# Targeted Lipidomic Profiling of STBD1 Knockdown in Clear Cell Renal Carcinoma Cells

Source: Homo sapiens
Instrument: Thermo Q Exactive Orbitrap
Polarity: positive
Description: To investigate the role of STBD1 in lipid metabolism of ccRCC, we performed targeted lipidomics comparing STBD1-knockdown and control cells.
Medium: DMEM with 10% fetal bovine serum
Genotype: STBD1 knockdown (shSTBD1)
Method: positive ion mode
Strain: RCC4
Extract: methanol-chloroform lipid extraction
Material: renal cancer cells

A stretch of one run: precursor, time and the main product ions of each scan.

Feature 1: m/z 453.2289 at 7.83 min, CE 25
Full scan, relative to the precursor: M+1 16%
102.128:999 97.482:68 82.068:49 87.427:47

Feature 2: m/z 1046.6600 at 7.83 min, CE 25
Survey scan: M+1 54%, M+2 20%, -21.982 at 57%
1046.660:999 884.607:127

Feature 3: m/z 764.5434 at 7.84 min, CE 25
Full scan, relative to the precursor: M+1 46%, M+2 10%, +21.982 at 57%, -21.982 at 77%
195.003:999 570.548:121 764.544:111 184.074:55 592.530:54 176.993:25

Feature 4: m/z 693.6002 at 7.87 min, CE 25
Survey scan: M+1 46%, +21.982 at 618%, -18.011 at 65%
271.312:999 184.073:357 513.537:156 289.323:93 259.313:86 185.077:79 675.585:75 495.527:65 86.097:23

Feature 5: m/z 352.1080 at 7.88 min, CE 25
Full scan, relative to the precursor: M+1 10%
102.128:999 97.480:202 94.766:57 105.613:54

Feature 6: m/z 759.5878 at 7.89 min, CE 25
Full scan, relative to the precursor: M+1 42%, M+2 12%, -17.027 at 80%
570.548:999 184.073:182 185.077:85 95.086:66 225.222:60 186.078:51 81.071:40 346.333:38 272.298:37 85.102:33 83.086:28

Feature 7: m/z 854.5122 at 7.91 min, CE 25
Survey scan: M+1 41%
786.525:999 198.974:446 671.503:227 146.982:111 795.498:74 86.097:58 184.074:43 216.985:27 522.317:21

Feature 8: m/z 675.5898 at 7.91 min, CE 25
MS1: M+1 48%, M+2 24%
271.313:999 184.074:114 675.592:109 259.312:69 495.525:69 289.322:60 579.498:49 579.587:47 513.534:41 242.247:30 497.540:26 270.307:25 660.414:23 657.818:21 337.712:21

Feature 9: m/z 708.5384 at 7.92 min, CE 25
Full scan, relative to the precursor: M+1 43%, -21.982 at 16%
708.539:999 177.139:14 184.074:7 177.122:6 528.477:6

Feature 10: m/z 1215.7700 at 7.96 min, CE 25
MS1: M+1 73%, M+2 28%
1215.769:999 135.087:49 703.424:33 937.580:29 135.076:20 219.175:11 733.422:11 907.563:9 584.988:8 230.952:7 731.087:7 529.610:6 116.010:5

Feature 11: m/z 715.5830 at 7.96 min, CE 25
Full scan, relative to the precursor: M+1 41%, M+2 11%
715.584:999 184.073:349 574.489:76 230.093:58 185.077:52 146.982:44 137.884:43 656.461:42 551.772:40 447.113:38 408.024:37

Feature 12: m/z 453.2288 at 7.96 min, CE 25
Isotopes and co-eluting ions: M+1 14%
102.128:999 97.482:54 158.334:35 117.752:33 255.820:29

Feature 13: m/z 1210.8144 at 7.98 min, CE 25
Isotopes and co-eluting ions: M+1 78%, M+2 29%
259.169:999 203.106:36

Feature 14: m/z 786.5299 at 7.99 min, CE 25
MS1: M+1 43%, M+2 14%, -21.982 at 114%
786.523:999 198.974:753 645.485:450 164.008:313 120.967:169 184.073:128 743.463:120 601.521:95 623.504:65 216.985:56 544.301:49 339.292:40 522.320:31 95.086:27 287.196:25 81.070:22 176.993:19 145.998:16 553.826:16 276.032:16 80.888:15

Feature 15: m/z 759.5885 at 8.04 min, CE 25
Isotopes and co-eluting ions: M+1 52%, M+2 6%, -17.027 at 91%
184.073:999 570.545:519 185.077:237 186.078:182 579.499:143 86.097:125 183.081:81 149.031:79

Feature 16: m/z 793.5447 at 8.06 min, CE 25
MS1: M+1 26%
666.484:999 542.492:919 725.557:732 86.097:257 146.982:153 184.074:56 542.577:23 520.510:23 725.424:21

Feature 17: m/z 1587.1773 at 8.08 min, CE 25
666.484:999 725.557:998 542.491:771 86.097:182 146.982:100 80.617:66 667.486:25

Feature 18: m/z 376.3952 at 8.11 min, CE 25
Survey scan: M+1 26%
376.396:999 147.117:297 161.133:282 135.117:231 175.148:178 95.086:174 109.102:129 133.101:121 280.301:119 230.084:118 149.133:116 257.227:109 349.818:100 201.165:97 240.269:90 243.253:89 107.078:84

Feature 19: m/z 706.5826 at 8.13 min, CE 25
184.074:999 86.097:38 185.077:23 186.078:20

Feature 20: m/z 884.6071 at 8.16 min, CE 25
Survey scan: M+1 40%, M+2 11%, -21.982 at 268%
884.607:999 184.074:73 722.552:12 365.105:7 283.020:6

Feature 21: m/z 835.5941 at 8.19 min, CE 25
184.073:999 185.077:316 186.078:209 86.097:52 651.536:39 835.596:37 125.000:33

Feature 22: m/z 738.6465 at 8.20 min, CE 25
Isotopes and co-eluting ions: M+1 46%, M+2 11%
184.073:999 86.097:37

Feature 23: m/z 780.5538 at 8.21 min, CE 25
184.073:999 86.097:52 780.552:31

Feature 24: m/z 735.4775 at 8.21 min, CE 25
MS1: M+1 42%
184.073:999 185.077:270 186.078:191 86.097:47 187.081:24

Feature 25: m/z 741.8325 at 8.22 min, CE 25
184.073:999 185.077:386 186.078:311 86.097:61 187.081:38 600.507:35 125.000:27

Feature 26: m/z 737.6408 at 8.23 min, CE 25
184.074:999 86.097:39

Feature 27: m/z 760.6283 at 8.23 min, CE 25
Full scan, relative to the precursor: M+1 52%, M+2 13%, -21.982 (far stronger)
577.563:999 701.556:728 760.629:275 86.097:231 146.982:163 77.950:47 184.074:40 537.572:24

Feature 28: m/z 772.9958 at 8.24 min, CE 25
184.073:999 185.077:198 186.078:98 86.097:63 385.273:42 125.000:24 76.980:20

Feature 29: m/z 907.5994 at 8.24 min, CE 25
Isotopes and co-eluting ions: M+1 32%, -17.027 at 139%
286.990:999 630.542:126 342.307:102 628.535:94 629.544:61 343.313:55 579.495:48 305.000:48 287.023:45 81.071:44 341.307:42 78.942:41 239.768:35 221.892:34

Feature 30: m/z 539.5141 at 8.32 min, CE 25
301.060:999 300.062:841 302.060:798 539.515:704 299.061:513 167.056:457 418.035:404 149.045:195 169.052:177 168.056:175 417.036:163 362.026:160 91.058:157 506.107:152 361.027:141 347.975:129 346.974:122 360.028:85 240.097:83 283.048:82 151.042:80 416.037:79 282.052:77 241.093:77 239.096:69 303.060:67 345.979:66 150.046:64

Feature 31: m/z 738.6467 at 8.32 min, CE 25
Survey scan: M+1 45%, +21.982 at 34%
184.074:999 86.097:41

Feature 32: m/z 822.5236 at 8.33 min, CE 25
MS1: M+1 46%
754.536:999 146.982:808 571.470:598 695.463:540 86.097:264 549.488:240 184.074:93 95.086:23

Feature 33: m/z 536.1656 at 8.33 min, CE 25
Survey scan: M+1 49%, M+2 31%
299.062:999 415.037:224 167.056:213 149.045:168 344.977:133 359.029:129 281.051:119 239.095:95 503.108:67 223.064:54 91.058:45 221.085:34 225.044:22

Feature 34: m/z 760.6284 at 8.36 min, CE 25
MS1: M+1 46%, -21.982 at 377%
577.564:999 184.074:926 701.556:762 760.631:290 86.097:272 185.077:211 146.982:165 186.078:87 77.951:44 537.572:31

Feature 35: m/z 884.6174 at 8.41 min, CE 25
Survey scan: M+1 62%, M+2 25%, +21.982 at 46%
184.074:999 86.097:57 884.618:40

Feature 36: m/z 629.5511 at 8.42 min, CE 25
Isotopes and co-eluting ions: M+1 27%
629.548:999 95.086:437 81.071:415 121.102:247 109.101:208 97.102:173 83.086:162 135.117:151 123.117:132 265.253:123 93.071:112 107.086:88 291.269:67 151.149:59 149.133:58 85.102:55 137.133:48 79.055:46 111.117:44 509.454:42 362.423:41 329.725:40 163.149:40 89.065:38

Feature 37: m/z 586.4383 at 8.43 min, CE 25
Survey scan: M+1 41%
474.314:999 530.377:565 418.250:197 586.439:175 362.188:28

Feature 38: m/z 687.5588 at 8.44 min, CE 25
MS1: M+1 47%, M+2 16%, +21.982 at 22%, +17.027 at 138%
102.128:999

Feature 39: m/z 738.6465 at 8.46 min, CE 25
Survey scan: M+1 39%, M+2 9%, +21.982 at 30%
184.074:999 86.097:44

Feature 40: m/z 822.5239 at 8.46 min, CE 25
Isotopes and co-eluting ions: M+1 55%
754.536:999 146.982:720 571.470:585 695.462:564 184.074:297 86.097:266 549.487:167 185.077:47 441.241:31 695.338:30 782.861:23 763.451:23 439.222:23 754.975:22 791.338:22 135.116:21

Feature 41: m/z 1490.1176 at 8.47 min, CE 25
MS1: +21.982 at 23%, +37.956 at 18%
184.074:999 732.554:98 758.569:88 86.097:49 1490.117:31 125.000:20

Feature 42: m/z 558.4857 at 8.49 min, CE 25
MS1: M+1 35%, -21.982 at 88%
558.486:999 97.485:14

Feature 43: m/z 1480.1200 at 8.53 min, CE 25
780.552:999 597.486:620 146.982:611 721.479:548 86.097:213 184.074:202 575.504:185

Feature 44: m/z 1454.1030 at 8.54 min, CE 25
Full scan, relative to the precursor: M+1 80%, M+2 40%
754.536:999 146.982:605 571.470:580 695.462:492 86.097:223 549.488:190 184.074:176

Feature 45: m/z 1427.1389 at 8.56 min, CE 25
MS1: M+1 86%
668.499:999 727.573:974 544.507:554 146.982:203 86.097:180 184.073:72

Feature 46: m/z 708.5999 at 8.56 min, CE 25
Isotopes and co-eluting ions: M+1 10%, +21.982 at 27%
184.074:999 185.077:354 186.078:279 86.097:48 187.082:27 125.000:22

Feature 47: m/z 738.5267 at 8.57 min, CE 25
184.074:999 738.528:74 86.097:39

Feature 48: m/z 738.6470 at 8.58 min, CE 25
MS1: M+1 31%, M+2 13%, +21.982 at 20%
184.074:999 86.097:38

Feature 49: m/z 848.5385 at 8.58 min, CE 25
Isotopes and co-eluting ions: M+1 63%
780.552:999 597.486:778 146.982:760 721.478:552 86.097:299 575.504:201 184.074:26 721.351:24

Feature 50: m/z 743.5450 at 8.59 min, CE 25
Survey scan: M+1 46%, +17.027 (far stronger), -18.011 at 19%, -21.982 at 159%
184.074:999 162.956:421 684.471:377 146.982:225 743.547:211 86.097:208 560.473:102 185.077:96 538.490:68 81.071:22 147.985:20

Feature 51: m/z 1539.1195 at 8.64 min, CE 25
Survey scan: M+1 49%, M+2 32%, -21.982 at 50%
146.982:999 780.551:829 781.557:779 597.485:492 86.097:487 721.479:414 598.491:347 722.481:334 184.074:201 97.480:156 806.561:150 198.090:142 575.503:136 754.533:116 755.537:86 576.505:85 623.496:77 695.460:73 807.573:72 624.500:60 97.486:58 571.466:54 1319.808:51 325.028:49 87.100:48 572.463:48 668.491:47 1479.964:47
